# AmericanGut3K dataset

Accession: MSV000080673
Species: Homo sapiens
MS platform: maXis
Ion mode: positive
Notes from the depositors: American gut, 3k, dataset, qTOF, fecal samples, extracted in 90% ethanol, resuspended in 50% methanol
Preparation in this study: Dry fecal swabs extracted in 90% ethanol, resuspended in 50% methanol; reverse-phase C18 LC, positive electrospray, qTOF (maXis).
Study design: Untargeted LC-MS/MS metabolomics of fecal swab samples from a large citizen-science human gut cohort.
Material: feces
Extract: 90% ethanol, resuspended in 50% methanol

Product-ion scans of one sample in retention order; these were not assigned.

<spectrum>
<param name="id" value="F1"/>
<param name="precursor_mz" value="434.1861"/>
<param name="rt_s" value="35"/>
<masses>85.0289 112.9525 127.0882 140.0674 140.0925 159.0617 169.0912 188.0880 200.0985 201.0632 215.0878 219.0796 220.0571 256.0573 267.1047 307.0390 323.1552 324.2021 332.1394 344.0069 345.1436 351.1268 372.1163 392.1785 393.0570 394.0298 417.1743 434.1848</masses>
<heights>0.057 0.085 0.059 0.142 0.059 0.095 0.065 0.067 0.061 0.081 0.087 0.065 0.081 0.059 0.083 0.081 0.061 0.061 0.059 0.067 0.059 0.073 0.063 0.142 0.085 0.067 0.083 1.000</heights>
</spectrum>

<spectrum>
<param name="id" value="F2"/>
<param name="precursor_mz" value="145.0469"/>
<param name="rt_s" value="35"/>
<masses>84.9536 87.0279 98.0148 98.0594 99.0598 100.0374 113.0276 114.0301 122.0160 126.0362 128.0684 145.0501</masses>
<heights>0.306 0.236 0.292 0.375 0.333 0.486 1.000 0.292 0.695 0.750 0.444 0.958</heights>
</spectrum>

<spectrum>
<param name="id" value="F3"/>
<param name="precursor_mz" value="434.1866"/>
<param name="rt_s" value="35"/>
<masses>84.0777 128.0757 157.0141 159.0566 167.0383 169.0967 173.1495 174.0714 180.0638 197.1094 213.0024 246.1319 254.1113 295.2268 304.1147 311.0786 319.2827 323.1534 332.9792 334.7248 359.0750 359.9676 364.9559 369.1703 392.1692 407.1088 416.1932 434.1870</masses>
<heights>0.058 0.036 0.039 0.039 0.038 0.134 0.042 0.038 0.036 0.052 0.042 0.057 0.039 0.074 0.057 0.073 0.052 0.061 0.044 0.049 0.038 0.038 0.042 0.039 0.055 0.052 0.046 1.000</heights>
</spectrum>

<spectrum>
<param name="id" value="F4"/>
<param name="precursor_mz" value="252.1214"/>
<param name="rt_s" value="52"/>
<masses>83.0464 88.0112 101.0602 120.9808 124.0379 125.0359 152.0685 152.9744 153.9383 205.1381 205.1694 205.8247 211.0628 221.0564 231.0326 233.1174 234.0809 235.0043 235.1042 236.0849 238.8725 239.0713</masses>
<heights>0.364 0.212 0.651 0.235 0.189 0.295 1.000 0.136 0.205 0.182 0.197 0.129 0.235 0.197 0.265 0.220 0.250 0.303 0.151 0.129 0.235 0.212</heights>
</spectrum>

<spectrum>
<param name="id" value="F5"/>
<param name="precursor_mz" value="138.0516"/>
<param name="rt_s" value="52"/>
<masses>83.9723 89.0576 108.0445 120.0420 126.0430 135.0473 136.0502 138.0549</masses>
<heights>0.058 0.058 0.063 0.148 1.000 0.083 0.095 0.359</heights>
</spectrum>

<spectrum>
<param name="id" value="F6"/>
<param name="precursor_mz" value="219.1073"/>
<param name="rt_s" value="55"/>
<masses>85.0636 86.1001 90.0549 95.0471 103.0774 124.0716 126.0888 128.0301 132.1047 133.0102 147.0144 160.0952 166.0878 168.1011 171.1362 174.0534 174.1180 177.9245 181.0625 184.0945 190.0462 193.0484 194.9373 196.9480 202.1066 217.0742 217.1038 219.1105</masses>
<heights>0.092 0.097 0.841 0.069 0.084 0.061 0.074 0.061 0.153 0.064 0.084 0.059 0.071 0.092 0.069 0.077 0.077 0.056 0.082 0.156 0.059 0.087 0.112 0.059 0.684 0.071 1.000 0.627</heights>
</spectrum>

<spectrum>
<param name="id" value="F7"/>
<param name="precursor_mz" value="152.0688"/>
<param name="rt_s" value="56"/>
<masses>89.0563 90.0647 100.0235 110.0567 118.0681 126.0272 128.0184 134.0676 135.0281 140.0200 150.0131 152.0695</masses>
<heights>0.044 0.047 0.045 0.277 0.035 0.068 0.031 0.059 0.035 0.162 0.047 1.000</heights>
</spectrum>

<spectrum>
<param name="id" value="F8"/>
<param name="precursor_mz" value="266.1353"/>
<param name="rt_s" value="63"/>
<masses>101.0547 115.0776 128.0702 135.0746 136.0770 146.1041 148.0693 151.0609 166.0850 171.0356 179.0819 187.0003 194.1225 209.0254 213.0848 222.1335 242.0304 244.0663 244.8723 249.0999 260.0526 266.1378</masses>
<heights>0.043 0.068 0.047 0.039 0.062 0.058 0.058 0.045 0.211 0.066 0.047 0.047 0.050 0.054 0.050 0.060 0.045 0.078 0.033 0.072 0.079 1.000</heights>
</spectrum>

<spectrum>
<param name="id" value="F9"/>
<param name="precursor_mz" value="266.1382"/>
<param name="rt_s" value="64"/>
<masses>101.0559 115.0739 119.0170 133.0779 137.0867 137.9740 141.0205 157.0132 165.9831 166.0866 168.0586 170.0328 174.0336 185.0126 189.0376 191.0304 203.0883 205.1315 218.0773 221.1034 230.0923 242.0311 249.1211 256.0123 266.1393</masses>
<heights>0.043 0.234 0.053 0.039 0.057 0.065 0.049 0.045 0.049 0.224 0.065 0.037 0.041 0.077 0.055 0.051 0.079 0.035 0.051 0.047 0.035 0.069 0.045 0.033 1.000</heights>
</spectrum>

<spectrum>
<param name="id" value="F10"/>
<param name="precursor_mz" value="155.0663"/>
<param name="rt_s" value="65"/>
<masses>82.0034 109.1022 113.9566 124.0480 136.9294 144.0493 152.0282 155.0679</masses>
<heights>0.045 0.043 0.065 0.045 0.106 0.069 0.052 1.000</heights>
</spectrum>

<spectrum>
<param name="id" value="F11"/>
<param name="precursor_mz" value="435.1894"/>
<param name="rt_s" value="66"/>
<masses>153.0209 158.9619 171.0309 189.0417 194.0894 201.0608 205.0356 215.1186 232.0885 249.0613 267.0883 285.1042 291.0858 292.0772 293.0085 297.0853 301.1015 303.1090 304.1111 310.9869 321.1219 372.1165 376.0989 377.1133 384.2960 400.0944 416.1924 417.2320</masses>
<heights>0.114 0.071 0.615 0.311 0.074 0.126 0.117 0.111 0.074 0.089 0.095 0.178 0.074 0.080 0.083 0.117 0.095 1.000 0.191 0.108 0.191 0.083 0.074 0.077 0.089 0.077 0.074 0.074</heights>
</spectrum>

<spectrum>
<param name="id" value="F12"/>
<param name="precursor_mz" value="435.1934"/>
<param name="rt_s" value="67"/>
<masses>155.0666 169.0110 171.0307 172.0347 177.1655 189.0418 207.0552 218.0871 226.1140 239.0086 249.0790 253.9975 263.0915 285.0964 286.0532 287.0070 295.1030 301.0925 303.1121 304.1136 316.1640 321.1151 332.0096 351.6562 367.0718 377.0962 414.1866 433.1333</masses>
<heights>0.060 0.074 0.140 0.062 0.053 0.172 0.206 0.055 0.053 0.121 0.062 0.055 0.068 0.181 0.085 0.060 0.060 0.068 1.000 0.123 0.064 0.147 0.102 0.068 0.074 0.079 0.055 0.128</heights>
</spectrum>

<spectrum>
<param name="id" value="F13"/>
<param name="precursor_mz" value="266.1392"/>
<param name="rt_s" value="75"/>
<masses>95.0833 101.0567 121.0740 133.0513 137.0920 160.0710 163.0047 166.0853 179.9460 203.0886 207.1059 207.1695 209.1935 213.8903 227.0232 228.8777 247.1212 257.0294 258.0798 266.1401</masses>
<heights>0.050 0.206 0.063 0.053 0.069 0.045 0.058 0.526 0.053 0.066 0.103 0.048 0.124 0.077 0.074 0.103 0.056 0.061 0.085 1.000</heights>
</spectrum>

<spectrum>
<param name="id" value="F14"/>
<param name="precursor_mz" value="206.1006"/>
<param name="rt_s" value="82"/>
<masses>91.0566 97.0951 109.0244 115.0545 117.0561 118.0617 127.0752 132.0817 133.0738 143.0690 144.0745 146.0585 152.9548 159.0909 170.0321 170.0615 173.0817 181.9901 187.0295 188.0694 189.0763 190.1239</masses>
<heights>0.053 0.032 0.049 0.032 0.037 0.070 0.044 0.052 0.041 0.084 0.041 0.428 0.029 0.111 0.049 0.046 0.030 0.041 0.064 1.000 0.082 0.030</heights>
</spectrum>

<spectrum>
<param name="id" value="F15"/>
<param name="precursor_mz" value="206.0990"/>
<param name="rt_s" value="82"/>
<masses>117.0572 118.0158 118.0639 130.0635 132.0793 138.9828 144.0798 146.0577 147.0616 152.0709 159.0918 160.0942 188.0707 189.0746</masses>
<heights>0.032 0.048 0.028 0.058 0.086 0.054 0.102 0.415 0.027 0.045 0.054 0.026 1.000 0.049</heights>
</spectrum>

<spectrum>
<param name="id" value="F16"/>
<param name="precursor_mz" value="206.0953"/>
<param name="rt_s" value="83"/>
<masses>118.0658 119.0693 130.0630 132.0791 143.0696 144.0781 145.0802 146.0592 147.0595 159.0924 162.9100 170.0554 183.0198 188.0689 189.0746 194.0348 206.0993</masses>
<heights>0.230 0.073 0.061 0.073 0.080 0.093 0.023 0.430 0.036 0.044 0.040 0.083 0.031 1.000 0.051 0.044 0.060</heights>
</spectrum>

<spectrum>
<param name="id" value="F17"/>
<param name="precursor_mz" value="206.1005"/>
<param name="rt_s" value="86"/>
<masses>117.0547 118.0625 130.0646 132.0785 143.0767 144.0601 144.0811 145.0767 146.0573 147.0593 159.0886 165.1660 170.0624 174.1264 177.9974 184.0622 188.0685 189.0272 189.0739 190.0654</masses>
<heights>0.029 0.126 0.042 0.058 0.099 0.035 0.091 0.025 0.455 0.058 0.038 0.032 0.029 0.031 0.036 0.035 1.000 0.035 0.113 0.048</heights>
</spectrum>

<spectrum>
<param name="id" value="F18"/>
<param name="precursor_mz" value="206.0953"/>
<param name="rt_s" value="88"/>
<masses>99.0612 115.0556 117.0584 118.0646 118.8642 128.0585 129.0713 130.0618 132.0813 142.0605 143.0683 144.0445 144.0762 146.0590 147.0620 159.0867 160.0716 163.9240 170.0579 188.0696 188.2432 189.0739 190.0712</masses>
<heights>0.031 0.024 0.027 0.164 0.039 0.028 0.021 0.051 0.052 0.036 0.041 0.022 0.177 0.434 0.050 0.129 0.036 0.031 0.103 1.000 0.035 0.064 0.024</heights>
</spectrum>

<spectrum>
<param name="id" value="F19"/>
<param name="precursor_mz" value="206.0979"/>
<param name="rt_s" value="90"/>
<masses>81.0328 91.0521 117.0664 118.0638 130.0661 132.0809 133.0840 140.0161 142.0607 143.0697 144.0813 145.0870 146.0239 146.0598 147.0539 159.0930 170.0881 188.0686 189.0723 198.0534 202.0660</masses>
<heights>0.032 0.035 0.023 0.250 0.043 0.118 0.032 0.035 0.064 0.082 0.021 0.028 0.038 0.498 0.037 0.071 0.032 1.000 0.231 0.033 0.029</heights>
</spectrum>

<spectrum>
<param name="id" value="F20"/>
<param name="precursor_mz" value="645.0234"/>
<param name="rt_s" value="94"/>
<masses>174.9536 228.8128 238.9891 239.0225 271.1069 282.1306 291.1117 348.0131 357.2319 398.9983 417.9256 419.9470 454.9974 456.7723 472.9500 473.1195 490.3861 490.9725 491.7128 502.9699 622.0249 623.0064 627.2943 628.2415 642.2509 643.2901</masses>
<heights>0.396 0.458 0.708 0.520 0.479 0.646 0.541 1.000 0.562 0.604 0.500 0.562 0.520 0.396 0.437 0.541 0.812 0.541 0.396 0.958 0.417 0.520 0.396 0.354 0.792 0.479</heights>
</spectrum>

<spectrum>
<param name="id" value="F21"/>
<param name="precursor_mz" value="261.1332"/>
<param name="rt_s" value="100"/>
<masses>84.0805 86.0344 86.0998 130.0460 132.0968 135.9209 139.0476 159.0407 169.0796 174.0435 199.1154 201.0417 202.1199 214.0528 215.1347 219.0224 219.0956 231.8597 232.2078 237.2737 239.0242 242.1763 244.0677 244.1058 245.1200 251.0472 258.9228 261.1306</masses>
<heights>0.035 0.021 0.053 0.062 0.071 0.043 0.030 0.035 0.038 0.045 0.030 0.038 0.032 0.026 0.023 0.031 0.034 0.044 0.022 0.041 0.040 0.031 0.030 0.063 0.021 0.026 0.025 1.000</heights>
</spectrum>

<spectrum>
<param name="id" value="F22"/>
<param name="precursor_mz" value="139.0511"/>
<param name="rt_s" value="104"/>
<masses>77.0378 101.9944 115.9983 116.9616 117.0412 126.0424 126.1289 126.9593 135.0550 139.0511</masses>
<heights>0.022 0.031 0.034 0.021 0.133 0.237 0.021 0.034 0.054 1.000</heights>
</spectrum>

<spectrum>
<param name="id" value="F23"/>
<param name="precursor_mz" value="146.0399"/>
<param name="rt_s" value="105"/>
<masses>87.0435 113.0360 117.0354 118.9986 122.0152 126.0438 132.9802 133.0182 146.0397</masses>
<heights>0.072 0.279 0.124 0.112 0.088 0.996 0.151 0.267 1.000</heights>
</spectrum>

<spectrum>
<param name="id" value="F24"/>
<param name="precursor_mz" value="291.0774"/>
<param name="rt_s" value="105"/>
<masses>81.0311 86.0965 133.0175 144.0900 152.1027 159.0184 175.1074 177.0493 182.9743 186.0894 202.9069 207.0424 210.0238 213.0495 216.1066 221.0667 225.0425 237.9512 238.1134 251.0777 255.0955 265.0990 271.1075 272.1702 276.0959 279.0397 289.0926 289.1513</masses>
<heights>0.192 0.172 0.252 0.192 0.119 0.172 0.159 0.331 0.126 0.199 0.126 0.311 0.239 0.139 0.185 0.431 0.199 0.185 0.152 0.219 0.192 0.205 0.364 0.119 0.152 0.179 1.000 0.166</heights>
</spectrum>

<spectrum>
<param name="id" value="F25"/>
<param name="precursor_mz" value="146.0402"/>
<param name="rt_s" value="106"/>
<masses>84.9599 86.0628 88.9905 91.0275 101.0557 126.0430 133.0326 143.0353 146.0417</masses>
<heights>0.085 0.064 0.050 0.043 0.066 0.310 0.421 0.047 1.000</heights>
</spectrum>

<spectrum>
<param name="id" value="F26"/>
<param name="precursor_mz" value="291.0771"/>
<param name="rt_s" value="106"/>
<masses>83.0470 115.0032 115.0528 129.0527 134.0592 144.0443 154.0763 160.0417 161.0667 165.8766 177.0414 179.0302 180.0810 195.0530 219.0677 220.8721 231.0575 231.0871 238.0510 247.0881 251.0123 251.0758 261.0868 265.0900 271.1013 272.1211 289.0888 291.0794</masses>
<heights>0.060 0.121 0.063 0.051 0.072 0.051 0.058 0.053 0.065 0.058 0.218 0.060 0.063 0.065 0.074 0.067 0.091 0.146 0.056 0.107 0.079 0.151 0.056 0.053 0.095 0.067 0.701 1.000</heights>
</spectrum>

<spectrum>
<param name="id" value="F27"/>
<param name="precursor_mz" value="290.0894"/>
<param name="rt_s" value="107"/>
<masses>147.0430 152.0266 158.0810 159.0328 163.0281 168.0671 170.0853 171.1125 172.1139 177.0264 177.0433 184.0930 196.1278 209.0855 217.0820 218.0839 221.0664 226.0677 231.0794 233.0672 235.0284 249.1916 271.1189 271.1369 286.0657 288.1860 288.3027 290.0928</masses>
<heights>0.260 0.211 0.268 0.488 0.366 0.187 0.268 0.350 0.252 0.252 0.390 0.268 0.211 0.276 0.244 0.203 0.195 0.244 0.748 0.268 0.211 0.317 0.301 0.301 0.228 0.203 0.211 1.000</heights>
</spectrum>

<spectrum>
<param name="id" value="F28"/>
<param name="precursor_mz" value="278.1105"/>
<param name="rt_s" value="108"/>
<masses>109.0531 118.0633 127.0053 149.0361 154.0455 159.0852 174.0748 180.0654 189.0275 189.0622 192.0256 199.0692 202.0496 207.0378 211.0278 218.1107 240.0844 251.0804 257.0975 259.1598 260.0878 261.2198 273.0617 274.8372 275.1173 276.0799 276.1144 278.1138</masses>
<heights>0.045 0.049 0.064 0.045 0.050 0.031 0.040 0.036 0.033 0.033 0.076 0.049 0.035 0.040 0.038 0.033 0.042 0.083 0.054 0.038 0.045 0.038 0.031 0.042 0.061 0.033 1.000 0.286</heights>
</spectrum>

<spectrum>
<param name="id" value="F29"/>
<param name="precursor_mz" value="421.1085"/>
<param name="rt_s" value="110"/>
<masses>109.1002 114.0629 119.0162 148.0653 152.0409 170.9855 195.0879 205.0925 210.1136 215.0812 229.1187 230.0725 270.0963 274.1375 276.1293 294.0797 299.1559 300.1652 306.0337 323.1312 325.1272 362.1734 375.1945 387.1956 401.1047 407.0996 419.2047 421.1100</masses>
<heights>0.056 0.070 0.086 0.068 0.068 0.056 0.061 0.061 0.054 0.054 0.056 0.056 0.070 0.063 0.058 0.056 0.054 0.068 0.072 0.061 0.058 0.072 0.068 0.061 0.084 0.065 0.089 1.000</heights>
</spectrum>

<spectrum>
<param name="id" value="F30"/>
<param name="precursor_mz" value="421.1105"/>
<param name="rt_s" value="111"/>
<masses>109.0750 140.0660 147.0732 149.0201 151.0294 195.0333 195.0662 211.0804 213.0564 215.0384 223.1465 239.0821 243.0640 278.1685 292.0188 303.0679 309.0428 327.1348 346.9257 353.1742 375.2137 382.7782 390.9842 395.0999 401.3257 419.1165 419.1782 421.1109</masses>
<heights>0.054 0.052 0.052 0.047 0.043 0.054 0.057 0.050 0.048 0.052 0.054 0.039 0.061 0.041 0.052 0.059 0.052 0.061 0.045 0.059 0.045 0.083 0.056 0.047 0.070 0.043 0.041 1.000</heights>
</spectrum>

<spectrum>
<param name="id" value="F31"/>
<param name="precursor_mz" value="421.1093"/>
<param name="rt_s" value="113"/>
<masses>83.0475 86.0966 133.0191 171.0802 174.1059 195.0105 204.0324 204.9972 213.9939 221.0866 234.1287 242.0161 261.1330 262.0981 265.0867 275.1383 281.1522 325.0587 329.0065 332.0132 341.1192 352.1807 389.7309 394.0726 404.1080 415.8799 419.1939 421.1145</masses>
<heights>0.088 0.064 0.091 0.080 0.075 0.064 0.080 0.110 0.083 0.102 0.075 0.070 0.064 0.061 0.061 0.080 0.070 0.080 0.078 0.072 0.072 0.061 0.070 0.091 0.067 0.088 0.123 1.000</heights>
</spectrum>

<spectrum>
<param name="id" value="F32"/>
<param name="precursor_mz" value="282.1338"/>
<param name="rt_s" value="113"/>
<masses>83.0595 118.0874 124.0371 133.0889 159.1132 163.1507 164.0632 165.0526 166.0674 168.9646 174.9801 177.0480 183.1131 194.0243 205.1956 207.0861 221.0456 223.1158 241.2413 242.0364 244.0632 249.9149 249.9648 255.0059 256.0454 262.1223 264.1143 282.1341</masses>
<heights>0.163 0.311 0.133 0.296 0.128 0.122 0.133 1.000 0.194 0.117 0.148 0.179 0.627 0.209 0.133 0.184 0.143 0.133 0.117 0.112 0.133 0.199 0.122 0.148 0.179 0.184 0.138 0.893</heights>
</spectrum>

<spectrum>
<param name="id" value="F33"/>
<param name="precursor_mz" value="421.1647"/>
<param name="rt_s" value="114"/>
<masses>128.0618 131.0041 147.0648 171.0060 171.1133 173.0721 173.0936 191.0903 194.0946 211.0791 214.2123 218.0976 226.0802 242.2386 249.9960 270.0702 273.0039 281.1500 324.1737 327.1421 336.1927 340.0682 352.9099 387.2583 403.1732 406.0863 419.1856 421.1628</masses>
<heights>0.242 0.275 0.617 0.200 0.250 0.233 0.242 0.192 0.358 0.775 0.242 0.225 0.275 0.217 0.208 0.275 0.208 0.267 0.275 0.267 0.258 0.275 0.208 0.333 0.300 0.208 0.609 1.000</heights>
</spectrum>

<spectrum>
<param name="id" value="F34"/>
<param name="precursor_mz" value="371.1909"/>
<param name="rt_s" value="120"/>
<masses>136.0616 141.0245 158.9965 160.9606 187.1071 209.0117 210.0763 217.1057 222.1469 225.1366 249.9635 250.0071 251.2046 254.1038 268.9402 283.1360 308.0851 311.0797 317.0571 336.0015 336.1093 345.1859 351.0276 353.1797 369.1485 369.1808 369.2485 371.1913</masses>
<heights>0.050 0.066 0.058 0.050 0.137 0.070 0.054 0.052 0.050 0.066 0.062 0.062 0.062 0.058 0.052 0.071 0.058 0.070 0.060 0.064 0.058 0.062 0.052 0.075 0.110 0.093 0.077 1.000</heights>
</spectrum>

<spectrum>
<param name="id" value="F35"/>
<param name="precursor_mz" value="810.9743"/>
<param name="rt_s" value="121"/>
<masses>122.0606 126.0536 128.0687 138.0525 139.0521 168.0607 170.0801 186.0745 188.0913 191.1041 200.0525 204.0901 217.0203 218.0673 236.0778 241.1259 353.1588 387.1330 405.1445 406.1507 415.9664 421.1451 544.4644 608.2281 609.7393 623.1422 626.2629 810.9846</masses>
<heights>0.065 0.149 0.242 0.303 0.086 0.206 0.636 0.074 1.000 0.071 0.121 0.141 0.061 0.284 0.097 0.084 0.076 0.078 0.160 0.089 0.063 0.089 0.089 0.515 0.076 0.099 0.063 0.149</heights>
</spectrum>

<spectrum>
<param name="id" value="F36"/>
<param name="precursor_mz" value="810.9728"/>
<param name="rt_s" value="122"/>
<masses>126.0537 128.0706 138.0538 139.0557 146.0797 168.0638 170.0799 171.0833 182.0478 188.0906 189.0943 190.0932 200.0538 204.0828 218.0637 219.0655 236.0790 405.1477 406.1517 421.1424 423.1570 424.1791 426.1620 608.1445 608.2296 608.7368 609.2283 626.2413</masses>
<heights>0.142 0.129 0.354 0.038 0.031 0.202 0.527 0.034 0.034 1.000 0.068 0.035 0.055 0.117 0.167 0.038 0.038 0.201 0.050 0.186 0.052 0.047 0.029 0.044 0.354 0.028 0.137 0.026</heights>
</spectrum>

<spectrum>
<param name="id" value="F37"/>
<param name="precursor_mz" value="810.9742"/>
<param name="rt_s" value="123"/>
<masses>81.0322 110.0625 111.0439 126.0534 128.0693 138.0537 139.0584 146.0783 168.0638 170.0798 188.0895 189.0905 200.0572 204.0868 218.0623 236.0709 388.1348 391.1875 405.1516 406.1425 421.0640 421.1462 423.1520 608.2296 608.7407 609.2323 610.2421 809.3264</masses>
<heights>0.045 0.046 0.071 0.126 0.420 0.684 0.132 0.134 0.250 0.807 1.000 0.156 0.075 0.180 0.287 0.044 0.046 0.046 0.072 0.045 0.045 0.215 0.098 0.645 0.046 0.126 0.076 0.049</heights>
</spectrum>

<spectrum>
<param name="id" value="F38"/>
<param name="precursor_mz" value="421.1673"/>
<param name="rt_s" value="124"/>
<masses>86.0925 129.0571 145.0577 147.0734 156.0382 173.1079 175.0981 176.0884 199.0311 217.0916 220.0980 223.1301 246.1203 248.0948 263.1329 288.1154 327.2013 339.2315 343.1191 358.1828 359.1038 359.2053 370.1882 390.2816 401.1643 403.1008 419.1826 421.1681</masses>
<heights>0.103 0.113 0.107 0.107 0.093 0.093 0.124 0.096 0.093 0.107 0.117 0.134 0.100 0.110 0.124 0.127 0.275 0.137 0.093 0.093 0.110 0.155 0.113 0.165 0.103 0.220 0.289 1.000</heights>
</spectrum>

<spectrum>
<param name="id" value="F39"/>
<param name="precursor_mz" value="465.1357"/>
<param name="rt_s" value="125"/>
<masses>89.0577 119.0096 119.0717 131.0626 137.0783 164.0428 170.0546 171.0835 196.1012 200.1696 233.1430 259.1315 273.1253 303.0946 305.0895 307.1282 329.0320 336.0960 373.0506 375.2025 375.2749 411.4534 428.1403 429.1286 462.2282 463.1743 463.2237 465.1350</masses>
<heights>0.036 0.035 0.034 0.036 0.036 0.036 0.041 0.038 0.039 0.037 0.036 0.034 0.055 0.039 0.049 0.034 0.041 0.037 0.039 0.043 0.039 0.035 0.046 0.036 0.052 0.113 0.034 1.000</heights>
</spectrum>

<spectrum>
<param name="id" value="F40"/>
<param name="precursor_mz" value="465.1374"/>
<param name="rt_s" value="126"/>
<masses>127.9709 163.1232 202.0693 203.0398 205.0976 223.0902 239.0830 256.1053 265.1133 283.1101 284.2410 319.2173 324.1279 350.1429 352.0698 367.6649 383.2627 390.6703 396.8546 402.8380 406.0877 426.1525 432.1006 446.1738 447.2150 462.2211 463.2353 465.1388</masses>
<heights>0.033 0.034 0.029 0.028 0.031 0.037 0.077 0.027 0.036 0.053 0.041 0.031 0.028 0.052 0.033 0.028 0.042 0.036 0.028 0.036 0.030 0.030 0.028 0.035 0.041 0.040 0.050 1.000</heights>
</spectrum>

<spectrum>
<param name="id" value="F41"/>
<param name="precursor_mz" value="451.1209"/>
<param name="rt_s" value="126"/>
<masses>75.0431 111.0403 139.1120 151.1230 165.0789 176.0749 181.0130 205.1157 217.0400 220.0699 235.0484 251.1270 270.1446 284.1828 295.0586 306.1173 312.1029 331.1704 359.1036 365.1861 372.1045 378.1317 386.0084 410.0622 433.2022 433.8129 449.1508 451.1211</masses>
<heights>0.072 0.059 0.057 0.053 0.066 0.072 0.073 0.072 0.053 0.095 0.051 0.081 0.051 0.057 0.050 0.050 0.057 0.057 0.057 0.053 0.057 0.050 0.055 0.057 0.064 0.051 0.086 1.000</heights>
</spectrum>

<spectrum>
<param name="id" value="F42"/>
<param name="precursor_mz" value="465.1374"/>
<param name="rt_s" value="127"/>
<masses>141.1039 143.0326 144.0837 151.1120 152.0741 161.1086 169.0994 184.1051 185.1336 199.0961 256.1118 287.9478 290.0903 292.9829 303.1400 330.1422 338.7537 351.0473 368.1738 420.0799 430.0356 444.2165 446.1490 446.6829 462.2163 463.1292 463.1938 465.1418</masses>
<heights>0.078 0.075 0.075 0.087 0.082 0.071 0.080 0.075 0.071 0.080 0.080 0.071 0.101 0.068 0.073 0.075 0.080 0.066 0.075 0.078 0.075 0.106 0.068 0.080 0.104 0.085 0.073 1.000</heights>
</spectrum>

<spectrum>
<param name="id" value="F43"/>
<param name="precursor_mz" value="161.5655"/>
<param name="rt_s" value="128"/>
<masses>74.9749 95.9096 100.0258 100.9890 117.0379 123.0369 124.9895 126.0398 127.0459 139.0515 145.0154 148.0564 159.0467</masses>
<heights>0.034 0.031 0.035 0.043 0.071 0.034 0.076 0.221 0.033 1.000 0.265 0.146 0.040</heights>
</spectrum>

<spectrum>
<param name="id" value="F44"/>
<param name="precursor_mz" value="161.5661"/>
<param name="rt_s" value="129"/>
<masses>97.9946 104.0331 107.0505 113.0311 124.9254 125.0366 125.9979 126.0430 126.1024 129.0177 137.0106 139.0519 139.9848 140.0476 142.9995 145.0061 148.0567 153.0278</masses>
<heights>0.065 0.146 0.065 0.086 0.143 0.095 0.068 0.682 0.051 0.098 0.080 1.000 0.068 0.086 0.057 0.089 0.482 0.092</heights>
</spectrum>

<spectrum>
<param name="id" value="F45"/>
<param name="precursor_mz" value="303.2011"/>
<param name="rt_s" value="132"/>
<masses>95.0505 96.0452 98.0707 100.0765 106.0606 116.0657 125.0721 126.1025 160.1034 168.1467 170.1560 171.0801 194.1101 212.9858 227.1279 237.0742 239.0802 240.0977 243.0402 252.0797 264.0094 267.0983 267.1635 284.1777 285.1900 286.1023 286.2084 303.2004</masses>
<heights>0.048 0.048 0.064 0.071 0.053 0.071 0.059 0.051 0.055 0.050 0.067 0.060 0.055 0.050 0.057 0.066 0.060 0.050 0.048 0.062 0.055 0.060 0.087 0.106 0.307 0.055 0.069 1.000</heights>
</spectrum>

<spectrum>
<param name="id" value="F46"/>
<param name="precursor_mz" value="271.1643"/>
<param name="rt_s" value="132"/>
<masses>87.0429 108.0844 119.0488 126.0890 133.0965 133.9839 136.0754 138.0599 146.0306 164.0803 169.0739 171.1127 172.1124 177.0702 188.0905 191.0681 193.1327 208.0718 209.0807 209.1263 211.1017 214.0215 227.0533 243.0536 252.0909 255.1573 261.0717 271.1618</masses>
<heights>0.061 0.079 0.059 0.071 0.054 0.054 0.133 0.079 0.066 0.064 0.098 0.059 0.098 0.076 0.081 0.057 0.054 0.071 0.069 0.069 0.069 0.098 0.071 0.071 0.096 0.081 0.103 1.000</heights>
</spectrum>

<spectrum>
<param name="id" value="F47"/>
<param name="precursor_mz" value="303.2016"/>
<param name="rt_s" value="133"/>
<masses>82.0626 89.0584 99.0791 117.1081 127.0374 143.0768 144.1335 145.0971 157.0455 159.1174 171.0755 175.1205 187.1127 188.1021 190.0504 199.1667 203.0854 205.0911 213.0269 215.1405 269.1514 273.1339 280.1761 284.1550 284.1787 285.1940 290.0862 303.2014</masses>
<heights>0.057 0.032 0.080 0.039 0.034 0.041 0.037 0.081 0.032 0.045 0.035 0.041 0.045 0.064 0.041 0.032 0.033 0.032 0.039 0.035 0.050 0.034 0.039 0.037 0.045 0.091 0.041 1.000</heights>
</spectrum>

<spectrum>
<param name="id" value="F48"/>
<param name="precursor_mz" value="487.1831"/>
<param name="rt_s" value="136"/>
<masses>107.0918 141.0539 162.1001 226.0668 233.0698 239.0941 261.0691 265.0643 279.1038 283.1738 293.0578 300.0876 317.1538 327.0368 330.0992 349.1847 383.6611 393.2101 394.2115 395.2081 401.1966 409.1741 423.2162 446.0445 481.1632 484.2094 485.2023 487.1807</masses>
<heights>0.150 0.110 0.101 0.101 0.138 0.110 0.098 0.098 0.110 0.098 0.107 0.110 0.150 0.110 0.101 0.098 0.107 0.923 0.291 0.135 0.101 0.183 0.385 0.104 0.168 0.116 0.251 1.000</heights>
</spectrum>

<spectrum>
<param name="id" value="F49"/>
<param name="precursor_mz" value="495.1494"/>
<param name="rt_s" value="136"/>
<masses>117.0598 145.0567 158.0419 159.0713 168.0681 171.0635 215.0572 245.1287 250.0501 260.1218 266.1040 270.0462 300.0605 310.1043 334.1644 337.2125 367.0515 375.1983 424.2607 438.6969 475.1656 480.2066 483.7378 492.2580 493.0139 493.0920 493.1696 495.1504</masses>
<heights>0.039 0.058 0.041 0.037 0.057 0.036 0.046 0.052 0.077 0.039 0.039 0.043 0.036 0.041 0.043 0.044 0.046 0.170 0.039 0.041 0.055 0.048 0.048 0.043 0.043 0.046 0.063 1.000</heights>
</spectrum>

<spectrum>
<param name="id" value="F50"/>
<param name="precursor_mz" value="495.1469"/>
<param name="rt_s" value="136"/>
<masses>109.0605 164.1042 173.0240 180.0938 187.0748 190.0352 238.7863 239.0793 251.0870 257.1031 282.1554 287.1794 313.1431 331.1145 375.1447 375.2013 376.1942 397.1641 447.1546 476.2238 478.2043 479.2284 480.1169 481.5074 492.1610 492.2092 493.1836 495.1473</masses>
<heights>0.032 0.031 0.027 0.053 0.038 0.041 0.032 0.036 0.027 0.028 0.033 0.032 0.031 0.045 0.036 0.087 0.036 0.037 0.033 0.032 0.042 0.036 0.028 0.045 0.038 0.028 0.094 1.000</heights>
</spectrum>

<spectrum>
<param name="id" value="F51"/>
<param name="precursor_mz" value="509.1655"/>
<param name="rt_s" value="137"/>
<masses>97.0641 171.0671 175.0335 178.0527 193.0639 203.0170 239.0900 283.1132 285.1242 287.9538 298.1082 326.1136 327.1719 328.1317 346.0514 346.1358 349.1848 353.1138 382.1521 392.1825 412.0944 412.2198 415.0955 431.0839 506.1970 507.2410 507.2935 509.1647</masses>
<heights>0.054 0.045 0.039 0.041 0.041 0.041 0.037 0.077 0.036 0.036 0.050 0.036 0.041 0.062 0.046 0.045 0.037 0.059 0.044 0.039 0.036 0.056 0.044 0.040 0.042 0.051 0.056 1.000</heights>
</spectrum>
